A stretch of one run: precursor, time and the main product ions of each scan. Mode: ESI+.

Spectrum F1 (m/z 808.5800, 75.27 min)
791.8159; 20
790.8203; 27
750.7509; 134
749.7360; 999
748.8097; 143
667.6273; 22
625.7088; 181
563.7191; 37
549.7108; 27
537.6571; 45
535.7407; 24
184.0462; 401

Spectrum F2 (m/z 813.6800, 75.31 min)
795.8806; 196
771.7082; 33
754.6927; 51
753.7866; 47
673.7637; 24
185.0106; 43
184.0382; 999

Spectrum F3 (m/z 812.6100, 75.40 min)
795.0182; 50
793.9033; 29
769.6738; 29
754.8474; 77
753.7178; 206
752.7618; 194
671.7398; 43
629.8558; 30
627.8262; 29
528.4180; 57
524.6460; 29
186.0544; 28
184.9819; 104
184.0234; 999

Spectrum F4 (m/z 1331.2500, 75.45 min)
1314.4661; 999
1313.8333; 49
1232.3756; 49
1218.2349; 31
1190.2714; 32
1158.3629; 80
1122.3044; 37
1028.1920; 32
1022.2357; 37
986.1250; 31
959.9324; 31
953.9913; 38
918.0163; 35
886.0441; 53
789.9331; 31
749.9811; 32
687.8996; 54
670.0321; 32
667.8268; 29
625.8413; 37
613.7670; 51
591.7121; 29
587.7855; 42
559.7039; 35
545.6130; 30
531.7211; 30
505.5370; 28
503.4977; 35
415.4452; 32
409.4933; 28
407.4860; 36
365.4249; 33
347.3390; 33
341.3808; 30
315.3492; 28
311.2314; 28

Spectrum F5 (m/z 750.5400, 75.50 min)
732.6418; 216
707.6284; 36
626.7578; 44
609.6450; 109
392.3494; 88
390.3279; 999
387.3484; 181
365.2708; 28
364.3022; 331
361.3245; 220

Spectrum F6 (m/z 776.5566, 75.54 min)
758.6879; 179
733.6339; 102
732.6259; 54
652.7458; 63
635.7031; 72
416.4159; 22
392.3495; 999
390.3469; 93
387.3631; 35
385.3367; 358
184.0043; 77

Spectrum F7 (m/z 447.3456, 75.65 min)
307.2277; 404
289.1328; 999
148.9900; 81
141.0727; 810
99.0773; 157
85.0711; 246
83.0855; 20

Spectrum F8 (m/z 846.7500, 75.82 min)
829.9247; 410
828.9940; 37
811.9001; 60
787.8229; 20
603.6928; 28
601.6558; 139
577.7703; 31
575.6638; 999
574.9922; 61
573.6193; 557
551.7097; 29
549.6310; 440
547.6185; 418

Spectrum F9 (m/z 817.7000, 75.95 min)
800.9902; 46
799.9152; 327
774.7158; 104
758.7212; 671
757.7179; 48
694.6393; 37
676.7445; 159
186.0266; 69
185.0650; 188
184.0405; 999

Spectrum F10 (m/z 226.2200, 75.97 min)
209.1863; 423
208.2052; 999
198.9286; 59
198.2260; 105
194.2458; 60
193.1082; 200
192.1456; 105
182.7936; 78
180.1955; 315
167.1138; 205
166.1519; 914
152.0734; 72
151.1351; 40
141.1508; 241
140.0586; 224
138.1208; 128
136.0709; 25
135.0591; 51
127.1053; 26
114.1082; 165
96.9729; 40
86.0916; 868
81.0917; 222

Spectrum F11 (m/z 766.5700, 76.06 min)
749.6841; 29
723.7170; 87
707.6791; 215
706.8765; 31
625.6686; 999
624.9783; 32
526.4578; 122
521.7308; 25
493.5359; 32
480.5162; 24
184.0240; 986

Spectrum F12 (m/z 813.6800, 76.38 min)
795.8783; 214
771.7187; 53
755.6949; 44
754.6589; 60
753.6858; 72
673.6877; 66
528.3951; 26
185.0183; 33
184.0520; 999

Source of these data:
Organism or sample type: Papio anubis
Mass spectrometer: LTQ Orbitrap Velos (Thermo Scientific)
Material: fetal cardiac tissue
Project: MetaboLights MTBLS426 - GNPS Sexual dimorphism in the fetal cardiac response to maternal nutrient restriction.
